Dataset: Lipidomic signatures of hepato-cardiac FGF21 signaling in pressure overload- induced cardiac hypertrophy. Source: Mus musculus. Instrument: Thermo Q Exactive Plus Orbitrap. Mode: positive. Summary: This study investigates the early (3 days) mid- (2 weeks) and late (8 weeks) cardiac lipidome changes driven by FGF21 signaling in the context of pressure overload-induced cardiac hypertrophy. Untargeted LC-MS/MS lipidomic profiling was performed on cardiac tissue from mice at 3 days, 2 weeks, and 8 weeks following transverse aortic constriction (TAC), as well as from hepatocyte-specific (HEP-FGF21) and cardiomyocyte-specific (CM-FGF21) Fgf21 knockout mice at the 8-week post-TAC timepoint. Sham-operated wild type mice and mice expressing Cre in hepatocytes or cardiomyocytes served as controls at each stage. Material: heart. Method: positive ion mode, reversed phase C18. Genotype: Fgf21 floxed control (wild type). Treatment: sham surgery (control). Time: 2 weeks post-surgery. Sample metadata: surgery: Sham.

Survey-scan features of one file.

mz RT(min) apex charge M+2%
763.583 7.58 8.7e4 - -
757.594 7.58 7.3e4 - -
1482.050 7.60 4.7e5 1 36
240.243 7.60 2.0e5 - -
856.580 7.60 1.7e5 - -
892.652 7.60 1.6e5 - -
526.431 7.60 1.6e5 - -
196.133 7.60 1.1e5 - -
552.462 7.60 1.1e5 - -
654.554 7.60 8.9e4 - -
283.262 7.60 8.3e4 - -
925.700 7.60 8.1e4 - -
186.196 7.60 7.9e4 - -
380.336 7.60 7.6e4 - -
866.637 7.63 4.4e5 1 -
634.540 7.63 9.5e4 - -
328.196 7.63 8.0e4 - -
176.128 7.63 7.5e4 - -
575.503 7.66 5.6e5 1 -
226.180 7.66 1.0e5 - -
267.158 7.66 8.3e4 - -
167.154 7.69 2.0e6 - -
747.604 7.69 5.2e5 - -
730.519 7.69 3.0e5 - -
458.471 7.69 1.3e5 - -
508.273 7.69 1.2e5 - -
337.273 7.69 1.1e5 - -
183.101 7.69 8.1e4 - -
526.292 7.72 1.8e6 1 -
788.596 7.72 5.7e5 - -
656.524 7.72 4.8e5 1 -
731.515 7.72 4.1e5 - -
528.410 7.72 1.6e5 - -
362.368 7.72 1.4e5 - -
850.539 7.72 1.2e5 - -
1483.091 7.72 1.1e5 - -
191.558 7.72 1.0e5 - -
194.421 7.72 1.0e5 - -
438.297 7.72 9.7e4 - -
211.132 7.72 8.3e4 - -
835.631 7.74 2.1e6 1 18
849.646 7.74 1.6e6 1 -
770.509 7.74 1.5e6 1 13
508.282 7.74 1.5e6 1 7
364.260 7.74 6.7e5 - -
1494.089 7.74 3.9e5 1 -
824.627 7.74 3.2e5 - -
730.511 7.74 2.9e5 - -
187.256 7.74 2.9e5 - -
762.541 7.74 2.8e5 1 -
386.276 7.74 2.5e5 - -
519.714 7.74 1.8e5 3 -
779.068 7.74 1.6e5 - -
228.195 7.74 1.5e5 - -
242.284 7.74 1.5e5 - -
187.253 7.74 1.4e5 - -
786.485 7.74 1.3e5 - -
266.284 7.74 1.3e5 - -
189.366 7.74 1.1e5 - -
329.004 7.74 9.3e4 - -
192.519 7.74 8.6e4 - -
540.534 7.74 7.2e4 - -
641.550 7.76 5.8e5 1 -
385.273 7.76 5.4e5 - -
918.604 7.76 4.4e5 1 -
802.573 7.76 2.1e5 - -
910.630 7.76 1.9e5 1 -
749.196 7.76 1.7e5 - -
606.509 7.76 1.3e5 - -
394.352 7.76 1.2e5 - -
191.556 7.76 9.2e4 - -
770.569 7.78 2.9e5 - -
769.619 7.78 1.2e5 - -
302.305 7.78 1.1e5 - -
192.521 7.78 1.1e5 - -
327.252 7.78 8.6e4 - -
716.558 7.80 9.0e5 1 -
860.595 7.80 2.3e5 1 -
871.616 7.80 1.4e5 - -
297.242 7.80 9.7e4 - -
274.164 7.80 8.4e4 - -
860.615 7.83 2.3e6 1 17
1490.055 7.83 9.1e5 1 56
843.584 7.83 6.6e5 1 -
826.556 7.83 3.5e5 1 -
627.534 7.85 6.3e5 1 -
814.572 7.85 3.1e5 - -
800.519 7.85 2.8e5 - -
865.642 7.85 2.4e5 - -
424.487 7.85 2.0e5 - -
415.211 7.85 2.0e5 - -
399.250 7.85 1.5e5 - -
913.662 7.85 1.3e5 - -
169.086 7.85 1.3e5 - -
389.396 7.85 1.2e5 - -
512.415 7.85 9.7e4 - -
290.159 7.85 8.8e4 - -
330.336 7.85 7.6e4 - -
171.185 7.88 1.0e6 1 -
831.571 7.88 4.5e5 - -
